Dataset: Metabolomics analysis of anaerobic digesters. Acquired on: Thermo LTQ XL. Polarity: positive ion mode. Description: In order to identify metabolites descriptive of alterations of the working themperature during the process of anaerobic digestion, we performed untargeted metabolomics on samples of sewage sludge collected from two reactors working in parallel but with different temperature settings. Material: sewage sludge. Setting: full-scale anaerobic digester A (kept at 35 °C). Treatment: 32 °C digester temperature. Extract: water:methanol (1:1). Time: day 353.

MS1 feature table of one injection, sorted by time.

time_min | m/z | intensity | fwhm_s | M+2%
2.50 | 64.015 | 4.1e5 | 14 | -
2.51 | 60.044 | 3.0e5 | 6 | -
2.51 | 206.900 | 8.3e3 | 46 | -
2.55 | 324.069 | 1.4e4 | 20 | -
2.56 | 287.116 | 1.4e4 | 18 | -
2.58 | 137.045 | 2.8e5 | 9 | -
2.58 | 81.987 | 1.3e4 | 5 | -
2.58 | 165.113 | 1.1e4 | 41 | -
2.59 | 287.115 | 1.2e4 | 16 | -
2.59 | 327.201 | 9.0e3 | 22 | -
2.61 | 64.015 | 3.2e5 | 9 | -
2.61 | 733.997 | 8.4e3 | 19 | -
2.64 | 137.045 | 3.7e5 | 5 | -
2.64 | 136.061 | 4.0e4 | 15 | -
2.67 | 64.015 | 2.9e5 | 30 | -
2.68 | 181.037 | 3.2e4 | 5 | -
2.68 | 227.175 | 1.3e4 | 29 | -
2.68 | 285.032 | 1.0e4 | 32 | -
2.68 | 503.376 | 8.1e3 | 31 | -
2.68 | 732.000 | 7.7e3 | 15 | -
2.70 | 164.110 | 1.3e5 | 10 | -
2.70 | 83.060 | 5.1e4 | 26 | -
2.70 | 96.921 | 8.5e3 | 32 | -
2.70 | 283.036 | 8.5e3 | 13 | -
2.71 | 59.060 | 3.4e5 | 6 | -
2.71 | 338.050 | 8.1e4 | 122 | -
2.71 | 719.058 | 3.9e4 | 27 | -
2.71 | 306.263 | 1.6e4 | 132 | -
2.71 | 259.115 | 1.2e4 | 21 | -
2.71 | 234.040 | 9.9e3 | 11 | -
2.71 | 372.347 | 7.6e3 | 37 | -
2.73 | 342.044 | 2.8e4 | 25 | -
2.73 | 88.063 | 1.6e4 | 12 | -
2.73 | 378.321 | 1.2e4 | 5 | -
2.73 | 82.052 | 8.9e3 | 6 | -
2.73 | 81.044 | 8.7e3 | 22 | -
2.74 | 526.430 | 1.1e4 | 33 | -
2.76 | 114.091 | 1.2e4 | 12 | -
2.79 | 287.043 | 3.8e4 | 37 | -
2.80 | 713.066 | 2.0e5 | 121 | -
2.80 | 340.047 | 6.1e4 | 37 | -
2.82 | 300.201 | 7.6e4 | 81 | -
2.82 | 318.300 | 1.8e4 | 24 | -
2.82 | 276.280 | 8.9e3 | 15 | -
2.83 | 283.175 | 3.3e4 | 34 | -
2.83 | 88.063 | 8.9e3 | 15 | -
2.85 | 468.388 | 1.1e4 | 44 | -
2.85 | 419.276 | 9.1e3 | 34 | -
2.85 | 287.029 | 7.7e3 | 18 | -
2.86 | 289.040 | 1.4e4 | 19 | -
2.88 | 458.346 | 3.2e4 | 152 | -
2.88 | 305.156 | 2.4e4 | 22 | -
2.89 | 145.097 | 1.4e4 | 46 | -
2.91 | 232.043 | 1.4e4 | 9 | -
2.91 | 716.060 | 1.2e4 | 22 | -
2.91 | 397.294 | 7.6e3 | 18 | -
2.93 | 60.044 | 1.9e5 | 14 | -
2.96 | 88.075 | 1.2e5 | 19 | -
2.96 | 114.091 | 1.0e4 | 5 | -
2.96 | 496.419 | 9.3e3 | 77 | -
3.02 | 59.060 | 2.1e5 | 10 | -
3.02 | 214.016 | 1.0e4 | 16 | -
3.03 | 181.027 | 1.7e4 | 12 | -
3.03 | 268.095 | 1.2e4 | 6 | -
3.05 | 60.044 | 2.0e5 | 3 | -
3.05 | 252.103 | 7.9e3 | 15 | -
3.08 | 136.061 | 2.3e5 | 8 | -
3.08 | 69.044 | 1.4e5 | 10 | -
3.08 | 268.111 | 1.1e4 | 8 | -
3.09 | 88.075 | 2.0e5 | 8 | -
3.14 | 69.044 | 1.5e5 | 4 | -
3.14 | 111.066 | 9.8e3 | 11 | -
3.14 | 253.106 | 8.4e3 | 28 | -
3.16 | 287.116 | 3.7e4 | 17 | -
3.16 | 148.096 | 2.6e4 | 14 | -
3.16 | 404.142 | 8.4e3 | 15 | -
3.17 | 60.044 | 2.4e5 | 8 | -
3.17 | 88.075 | 2.4e5 | 5 | -
3.17 | 144.982 | 5.2e4 | 16 | -
3.17 | 96.921 | 1.0e4 | 21 | -
3.19 | 273.084 | 1.7e4 | 26 | -
3.20 | 79.989 | 3.0e5 | 4 | -
3.20 | 269.101 | 2.0e4 | 28 | -
3.22 | 268.110 | 2.0e4 | 19 | -
3.22 | 270.107 | 1.1e4 | 19 | -
3.22 | 137.038 | 7.8e3 | 28 | -
3.26 | 136.061 | 3.4e5 | 11 | -
3.26 | 111.066 | 1.8e4 | 18 | -
3.28 | 397.294 | 8.3e3 | 27 | -
3.30 | 287.116 | 3.3e4 | 7 | -
3.30 | 350.326 | 8.9e3 | 40 | -
3.31 | 88.075 | 2.9e5 | 6 | -
3.31 | 138.042 | 2.4e4 | 33 | -
3.31 | 268.110 | 1.8e4 | 29 | -
3.33 | 79.989 | 3.5e5 | 6 | -
3.33 | 164.110 | 9.1e4 | 31 | -
3.33 | 175.001 | 2.1e4 | 34 | -
3.34 | 69.044 | 2.2e5 | 7 | -
3.36 | 162.946 | 1.0e4 | 6 | -
3.36 | 239.149 | 8.3e3 | 18 | -
3.37 | 96.921 | 7.9e3 | 5 | -
3.39 | 64.015 | 3.6e5 | 10 | -
3.39 | 60.044 | 2.8e5 | 4 | -
3.39 | 59.060 | 1.8e5 | 20 | -
3.39 | 146.980 | 2.1e4 | 36 | -
3.39 | 114.091 | 1.1e4 | 34 | -
3.40 | 123.092 | 9.5e3 | 14 | -
3.40 | 157.993 | 8.6e3 | 39 | -
3.40 | 137.022 | 8.5e3 | 28 | -
3.42 | 88.075 | 2.8e5 | 8 | -
3.42 | 268.097 | 1.6e4 | 11 | -
3.44 | 137.068 | 8.8e3 | 22 | -
3.44 | 159.027 | 8.7e3 | 30 | -
3.45 | 136.061 | 4.2e5 | 11 | -
3.45 | 60.044 | 2.4e5 | 3 | -
3.47 | 60.044 | 2.5e5 | 6 | -
3.47 | 268.099 | 2.0e4 | 13 | -
3.48 | 217.154 | 8.3e3 | 19 | -
3.50 | 88.075 | 2.9e5 | 5 | -
3.51 | 224.114 | 1.5e4 | 32 | -
3.53 | 64.015 | 3.1e5 | 13 | -
3.53 | 60.044 | 2.6e5 | 7 | -
3.53 | 69.044 | 2.2e5 | 7 | -
3.53 | 137.052 | 9.8e3 | 26 | -
3.53 | 269.101 | 8.9e3 | 21 | -
3.61 | 79.989 | 3.9e5 | 15 | -
3.61 | 60.044 | 2.5e5 | 8 | -
3.61 | 272.100 | 1.5e4 | 38 | -
3.62 | 140.081 | 7.8e3 | 38 | -
3.62 | 388.147 | 7.5e3 | 27 | -
3.64 | 114.091 | 8.2e3 | 9 | -
3.65 | 60.044 | 2.4e5 | 4 | -
3.65 | 101.071 | 3.0e4 | 54 | -
3.67 | 163.017 | 2.4e4 | 38 | -
3.68 | 111.066 | 2.0e4 | 26 | -
3.70 | 327.201 | 1.1e4 | 58 | -
3.70 | 203.139 | 1.0e4 | 47 | -
3.72 | 64.015 | 3.2e5 | 10 | -
3.72 | 112.050 | 8.1e3 | 29 | -
3.76 | 283.026 | 7.9e3 | 28 | -
3.81 | 253.093 | 7.9e4 | 53 | -
3.81 | 452.394 | 9.2e3 | 42 | -
3.81 | 141.065 | 7.8e3 | 31 | -
3.82 | 88.075 | 3.1e5 | 10 | -
3.82 | 69.044 | 2.3e5 | 6 | -
3.82 | 59.060 | 1.6e5 | 9 | -
3.82 | 482.405 | 1.3e4 | 10 | -
3.82 | 199.180 | 1.0e4 | 29 | -
3.82 | 268.108 | 9.5e3 | 9 | -
3.86 | 137.043 | 3.5e4 | 4 | -
3.86 | 136.059 | 8.2e3 | 14 | -
3.87 | 114.091 | 8.5e3 | 21 | -
3.89 | 64.015 | 3.2e5 | 4 | -
3.89 | 60.044 | 2.9e5 | 4 | -
3.89 | 69.044 | 2.2e5 | 7 | -
3.90 | 291.048 | 2.1e4 | 45 | -
3.92 | 88.075 | 3.0e5 | 8 | -
3.92 | 60.044 | 2.8e5 | 3 | -
3.92 | 225.054 | 5.9e4 | 142 | -
3.93 | 111.066 | 2.5e4 | 23 | -
3.95 | 268.097 | 1.3e4 | 16 | -
3.97 | 101.071 | 3.7e4 | 13 | -
3.97 | 286.120 | 1.2e4 | 12 | -
3.98 | 69.044 | 2.1e5 | 7 | -
3.98 | 300.052 | 1.1e4 | 26 | -
3.98 | 254.096 | 8.5e3 | 37 | -
4.00 | 88.075 | 3.0e5 | 6 | -
4.01 | 137.043 | 2.3e4 | 16 | -
4.04 | 69.044 | 2.4e5 | 4 | -
4.04 | 59.060 | 1.6e5 | 4 | -
4.04 | 111.066 | 2.8e4 | 61 | -
4.04 | 137.064 | 1.3e4 | 18 | -
4.07 | 159.043 | 9.0e4 | 64 | -
4.11 | 142.016 | 4.9e4 | 119 | -
4.12 | 118.086 | 1.4e4 | 24 | -
4.12 | 263.009 | 1.1e4 | 40 | -
4.12 | 89.079 | 8.5e3 | 24 | -
4.14 | 60.044 | 2.5e5 | 5 | -
4.15 | 96.921 | 1.0e4 | 37 | -
4.15 | 64.016 | 7.6e3 | 5 | -
4.17 | 60.044 | 3.1e5 | 9 | -
4.17 | 344.227 | 5.7e4 | 62 | -
4.17 | 377.145 | 3.5e4 | 50 | -
4.17 | 286.119 | 1.4e4 | 8 | -
4.17 | 124.086 | 1.4e4 | 61 | -
4.17 | 99.055 | 8.3e3 | 19 | -
4.18 | 69.044 | 2.0e5 | 9 | -
4.18 | 59.060 | 1.6e5 | 14 | -
4.18 | 105.042 | 8.1e3 | 14 | -
4.20 | 114.091 | 1.1e4 | 20 | -
4.23 | 64.015 | 4.2e5 | 7 | -
4.25 | 88.075 | 3.4e5 | 17 | -
4.25 | 165.113 | 9.1e3 | 21 | -
4.26 | 146.980 | 2.5e4 | 19 | -
4.28 | 164.037 | 2.1e4 | 26 | -
4.29 | 283.026 | 7.9e3 | 18 | -
4.31 | 136.061 | 3.0e5 | 14 | -
4.31 | 268.097 | 1.1e4 | 23 | -
4.31 | 221.113 | 7.6e3 | 27 | -
4.34 | 159.043 | 9.5e4 | 65 | -
4.35 | 105.042 | 1.0e4 | 65 | -
4.35 | 358.367 | 8.3e3 | 34 | -
4.39 | 64.015 | 3.5e5 | 9 | -
4.40 | 69.044 | 2.1e5 | 7 | -
4.40 | 554.193 | 8.0e3 | 19 | -
4.40 | 141.032 | 8.0e3 | 49 | -
4.43 | 137.043 | 2.0e4 | 13 | -
4.45 | 244.190 | 6.8e4 | 7 | -
4.45 | 226.180 | 2.3e4 | 16 | -
4.45 | 139.049 | 1.5e4 | 15 | -
4.46 | 60.044 | 3.3e5 | 14 | -
4.46 | 112.050 | 8.9e3 | 11 | -
4.48 | 230.175 | 1.3e4 | 7 | -
4.49 | 286.105 | 7.6e3 | 32 | -
4.51 | 88.075 | 3.2e5 | 10 | -
4.53 | 60.044 | 3.5e5 | 4 | -
4.53 | 59.060 | 1.8e5 | 18 | -
4.56 | 124.087 | 9.4e3 | 5 | -
4.57 | 466.227 | 1.2e4 | 11 | -
4.59 | 60.044 | 3.2e5 | 7 | -
4.60 | 88.075 | 3.4e5 | 11 | -
4.60 | 69.044 | 2.3e5 | 9 | -
4.60 | 164.110 | 1.1e5 | 67 | -
4.62 | 199.038 | 9.5e3 | 8 | -
4.64 | 59.060 | 1.9e5 | 9 | -
4.64 | 81.987 | 2.6e4 | 64 | -
4.64 | 259.107 | 1.4e4 | 45 | -
4.65 | 242.080 | 4.4e4 | 117 | -
4.65 | 114.091 | 1.4e4 | 51 | -
4.67 | 81.044 | 9.1e3 | 20 | -
4.68 | 88.075 | 3.4e5 | 6 | -
4.71 | 372.036 | 1.2e4 | 15 | -
4.71 | 300.965 | 8.3e3 | 20 | -
4.73 | 64.015 | 3.8e5 | 7 | -
4.74 | 137.043 | 1.8e4 | 26 | -
4.74 | 286.107 | 9.1e3 | 36 | -
4.76 | 60.044 | 3.2e5 | 13 | -
4.76 | 59.060 | 2.1e5 | 9 | -
4.76 | 179.972 | 1.7e4 | 4 | -
4.76 | 288.117 | 7.8e3 | 16 | -
4.77 | 213.054 | 1.3e4 | 32 | -
4.77 | 397.293 | 1.2e4 | 5 | -
4.79 | 269.080 | 1.8e4 | 16 | -
4.82 | 69.044 | 2.6e5 | 7 | -
4.87 | 114.091 | 1.0e4 | 36 | -
4.87 | 113.070 | 9.5e3 | 44 | -
4.87 | 112.050 | 8.7e3 | 12 | -
4.90 | 60.044 | 2.8e5 | 7 | -
4.90 | 242.113 | 2.0e4 | 49 | -
4.91 | 207.043 | 8.2e3 | 75 | -
4.95 | 59.060 | 2.3e5 | 9 | -
4.96 | 88.075 | 3.6e5 | 13 | -
4.96 | 537.167 | 9.6e3 | 16 | -
4.98 | 284.098 | 1.1e4 | 17 | -
5.02 | 69.044 | 2.3e5 | 4 | -
5.02 | 126.066 | 2.0e4 | 51 | -
5.02 | 286.119 | 1.7e4 | 15 | -
5.02 | 291.069 | 1.3e4 | 37 | -
5.04 | 101.071 | 4.5e4 | 46 | -
5.04 | 118.086 | 1.6e4 | 29 | -
5.04 | 228.195 | 9.3e3 | 28 | -
5.04 | 216.159 | 8.0e3 | 14 | -
5.05 | 88.075 | 3.7e5 | 7 | -
5.05 | 69.044 | 2.5e5 | 6 | -
5.05 | 307.043 | 6.2e4 | 65 | 10
5.05 | 171.149 | 5.8e4 | 140 | -
5.05 | 268.098 | 1.1e4 | 7 | -
5.07 | 60.044 | 3.3e5 | 5 | -
5.08 | 268.097 | 1.3e4 | 22 | -
5.08 | 99.055 | 1.1e4 | 39 | -
5.10 | 137.050 | 9.8e3 | 8 | -
5.10 | 267.171 | 7.6e3 | 39 | -
5.11 | 286.122 | 8.2e3 | 9 | -
5.16 | 60.044 | 3.0e5 | 6 | -
5.16 | 397.294 | 1.2e4 | 8 | -
5.16 | 284.098 | 1.1e4 | 10 | -
5.16 | 274.267 | 7.9e3 | 19 | -
5.18 | 113.045 | 8.1e3 | 31 | -
5.19 | 370.295 | 4.8e4 | 107 | -
5.19 | 414.321 | 4.5e4 | 118 | -
5.19 | 96.921 | 1.2e4 | 9 | -
5.19 | 73.039 | 8.8e3 | 36 | -
5.22 | 251.077 | 1.6e4 | 46 | -
5.22 | 468.388 | 8.5e3 | 49 | -
5.24 | 371.298 | 1.0e4 | 20 | -
5.25 | 210.079 | 9.7e3 | 31 | -
5.27 | 227.127 | 9.4e3 | 9 | -
5.28 | 380.191 | 3.1e4 | 12 | -
5.28 | 363.164 | 1.6e4 | 13 | -
5.28 | 401.120 | 1.0e4 | 10 | -
5.28 | 89.079 | 8.8e3 | 25 | -
5.31 | 161.091 | 2.6e4 | 28 | -
5.31 | 165.113 | 1.2e4 | 26 | -
5.31 | 404.248 | 8.9e3 | 28 | -
5.33 | 112.050 | 1.3e4 | 38 | -
5.33 | 286.105 | 1.2e4 | 11 | -
5.33 | 112.895 | 1.1e4 | 18 | -
5.33 | 143.081 | 1.0e4 | 11 | -
5.35 | 60.044 | 3.7e5 | 16 | -
5.35 | 114.091 | 1.2e4 | 22 | -
5.36 | 388.253 | 4.8e4 | 61 | -
5.38 | 105.042 | 1.5e4 | 5 | -
5.41 | 69.044 | 2.5e5 | 4 | -
5.41 | 308.170 | 1.3e4 | 14 | -
5.41 | 286.122 | 9.3e3 | 8 | -
5.42 | 88.075 | 3.7e5 | 21 | -
5.42 | 59.060 | 3.7e5 | 9 | -
5.42 | 482.404 | 2.1e4 | 25 | -
5.42 | 143.081 | 1.7e4 | 33 | -
5.42 | 409.183 | 1.2e4 | 21 | -
5.42 | 263.009 | 1.1e4 | 79 | -
5.42 | 300.289 | 9.7e3 | 53 | -
5.42 | 435.250 | 8.7e3 | 7 | -
5.44 | 175.107 | 1.5e4 | 16 | -
5.44 | 570.457 | 9.6e3 | 19 | -
5.44 | 325.072 | 9.3e3 | 20 | -
5.45 | 129.065 | 1.5e4 | 32 | -
5.47 | 330.336 | 1.1e4 | 69 | -
5.47 | 389.257 | 8.4e3 | 26 | -
5.48 | 151.096 | 1.3e4 | 67 | -
5.48 | 391.284 | 8.4e3 | 81 | -
5.50 | 60.044 | 3.4e5 | 9 | -
5.50 | 144.982 | 1.3e5 | 33 | -
5.50 | 269.080 | 5.6e4 | 59 | -
5.50 | 325.071 | 1.0e4 | 19 | -
5.51 | 546.398 | 1.1e4 | 39 | -
5.51 | 73.039 | 9.9e3 | 17 | -
5.51 | 269.107 | 8.8e3 | 11 | -
5.51 | 496.419 | 7.6e3 | 43 | -
5.53 | 195.122 | 1.2e4 | 13 | -
5.54 | 164.110 | 3.8e5 | 26 | -
5.54 | 286.106 | 1.5e4 | 15 | -
5.56 | 69.044 | 2.7e5 | 7 | -
5.56 | 103.955 | 1.0e4 | 36 | -
5.57 | 96.921 | 1.0e4 | 24 | -
5.57 | 242.284 | 9.4e3 | 38 | -
5.57 | 141.065 | 9.0e3 | 21 | -
5.57 | 512.414 | 8.8e3 | 62 | -
5.59 | 328.320 | 1.1e4 | 52 | -
5.59 | 419.276 | 8.9e3 | 24 | -
5.61 | 177.032 | 5.9e4 | 62 | -
5.61 | 113.071 | 1.3e4 | 18 | -
5.61 | 288.117 | 1.1e4 | 16 | -
5.61 | 300.965 | 8.9e3 | 49 | -
5.61 | 187.144 | 8.7e3 | 21 | -
5.62 | 60.044 | 3.5e5 | 5 | -
5.62 | 88.075 | 3.3e5 | 8 | -
5.62 | 69.044 | 2.7e5 | 5 | -
5.64 | 59.060 | 3.8e5 | 7 | -
5.64 | 200.902 | 1.6e4 | 49 | -
5.64 | 619.478 | 7.8e3 | 14 | -
5.65 | 112.050 | 2.7e5 | 7 | -
5.65 | 307.036 | 9.7e3 | 34 | -
5.65 | 291.271 | 8.1e3 | 4 | -
5.67 | 288.110 | 7.5e4 | 63 | -
5.67 | 258.242 | 3.2e4 | 34 | -
5.67 | 590.425 | 8.7e3 | 16 | -
5.68 | 286.106 | 1.7e4 | 21 | -
5.68 | 145.097 | 1.5e4 | 8 | -
5.68 | 415.324 | 1.3e4 | 22 | -
5.70 | 326.065 | 1.0e4 | 15 | -
5.71 | 302.305 | 3.1e4 | 66 | -
5.71 | 268.097 | 2.2e4 | 17 | -
5.71 | 184.928 | 1.1e4 | 19 | -
5.71 | 284.222 | 9.9e3 | 60 | -
5.73 | 136.061 | 2.2e4 | 16 | -
5.73 | 165.109 | 1.4e4 | 23 | -
5.73 | 205.118 | 1.3e4 | 17 | -
5.73 | 272.258 | 1.1e4 | 15 | -
5.74 | 286.107 | 1.8e4 | 20 | -
5.76 | 515.243 | 4.8e4 | 11 | -
5.76 | 83.060 | 3.4e4 | 26 | -
5.76 | 198.922 | 1.6e4 | 19 | -
5.76 | 162.946 | 1.2e4 | 35 | -
5.76 | 364.091 | 8.9e3 | 49 | -
5.77 | 286.120 | 2.1e4 | 9 | -
5.77 | 181.028 | 1.6e4 | 17 | -
5.77 | 210.079 | 8.0e3 | 46 | -
5.79 | 286.122 | 1.1e4 | 16 | -
5.79 | 122.096 | 9.3e3 | 17 | -
5.79 | 113.045 | 9.2e3 | 47 | -
5.79 | 81.044 | 7.6e3 | 64 | -
5.80 | 69.044 | 3.0e5 | 9 | -
5.80 | 288.117 | 1.4e4 | 21 | -
5.80 | 267.172 | 9.7e3 | 23 | -
5.80 | 387.241 | 8.4e3 | 7 | -
5.82 | 144.982 | 1.6e5 | 33 | -
5.82 | 105.042 | 2.9e4 | 31 | -
5.82 | 325.072 | 1.2e4 | 28 | -
5.83 | 146.980 | 6.5e4 | 45 | -
5.83 | 251.069 | 1.5e4 | 51 | -
5.85 | 60.044 | 3.1e5 | 14 | -
5.85 | 88.075 | 3.1e5 | 8 | -
5.85 | 166.974 | 1.8e4 | 8 | -
5.85 | 166.072 | 1.6e4 | 17 | -
5.85 | 368.028 | 1.1e4 | 37 | -
5.85 | 571.219 | 9.4e3 | 16 | -
5.85 | 168.933 | 8.9e3 | 5 | -
5.85 | 81.520 | 8.8e3 | 5 | -
5.85 | 89.034 | 8.6e3 | 23 | -
